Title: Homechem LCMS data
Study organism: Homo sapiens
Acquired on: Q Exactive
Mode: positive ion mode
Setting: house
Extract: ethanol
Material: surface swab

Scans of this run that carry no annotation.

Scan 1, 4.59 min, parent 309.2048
strong (>30%): 309.2022 291.1950 193.1224 107.0854
medium (5-30%): 123.0807 121.1010 95.0855 119.0857 81.0699 93.0698

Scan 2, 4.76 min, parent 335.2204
strong (>30%): 335.2187
medium (5-30%): 317.2100 125.0961 151.1114 123.0802 95.0855 93.0698 107.0854 109.0645 85.0648

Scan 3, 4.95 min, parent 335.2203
strong (>30%): 335.2191
medium (5-30%): 317.2105 125.0959 111.0803 151.1115 107.0854 93.0699 95.0854 85.0649 159.1169

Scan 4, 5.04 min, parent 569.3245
strong (>30%): 569.3280
medium (5-30%): 125.0956 381.2230 409.2208 81.0700 123.0450 132.1321 111.9417

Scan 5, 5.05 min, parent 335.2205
strong (>30%): 335.2194
medium (5-30%): 125.0963 107.0850 317.2122 123.0802 93.0698 95.0856 85.0650 159.1162 105.0698

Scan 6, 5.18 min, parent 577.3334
strong (>30%): 577.3288
medium (5-30%): 125.0961 81.0699 227.1278 333.2030 361.1980 95.0854 228.1313 189.1122 109.1012

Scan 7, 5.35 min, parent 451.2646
strong (>30%): 263.1617 451.2631
medium (5-30%): 211.0938
weak (<5%): 119.0851 405.2227 107.0849 159.1161 81.0698 109.1005 125.0952

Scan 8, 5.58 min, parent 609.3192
strong (>30%): 609.3200
medium (5-30%): 421.2188 211.0944 227.1284 109.1011 195.0998 125.0960 81.0700 437.2124 119.0859

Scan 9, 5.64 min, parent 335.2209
strong (>30%): 335.2185
medium (5-30%): 95.0853 107.0854 145.1014 89.0597 109.1013 123.0802 95.0494 109.0650 159.1168

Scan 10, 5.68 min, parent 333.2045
strong (>30%): 333.2035
medium (5-30%): 119.0857 95.0854 121.1011 85.0649 109.1011 145.1014 91.0544 137.0971 105.0698

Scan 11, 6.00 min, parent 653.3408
strong (>30%): 653.3458
medium (5-30%): 125.0961 239.1246 465.2433 211.0940 97.1009 227.1272 437.2054 123.0813 457.3472

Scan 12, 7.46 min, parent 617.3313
strong (>30%): 617.3279
medium (5-30%): 497.3806 319.1877
weak (<5%): 317.1722 537.3718 398.4328 132.8480 109.1014 239.0863 142.9382

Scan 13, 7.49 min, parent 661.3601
strong (>30%): 661.3552
medium (5-30%): 541.4092
weak (<5%): 581.4011 120.0519 239.0858 595.3674 315.9315 113.9107 91.9017 90.9915

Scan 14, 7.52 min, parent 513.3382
strong (>30%): 513.3428
medium (5-30%): 275.1100 109.1015 321.2396 81.0698 284.2670
weak (<5%): 257.2685 105.0697 274.0305 101.0932

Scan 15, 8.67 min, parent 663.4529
strong (>30%): 495.2657 439.2030 383.1407 327.0779
medium (5-30%): 551.3284 607.3911
weak (<5%): 663.4546 251.0466 147.1169 307.1091

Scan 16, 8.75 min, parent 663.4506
strong (>30%): 495.2658 439.2033 383.1406 551.3287
medium (5-30%): 327.0781 607.3906
weak (<5%): 243.9413 147.8295 147.1174 82.9584

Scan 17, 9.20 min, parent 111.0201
strong (>30%): 88.0042 97.0095
medium (5-30%): 106.0148
weak (<5%): 93.0698 81.0285 88.0361 85.9952
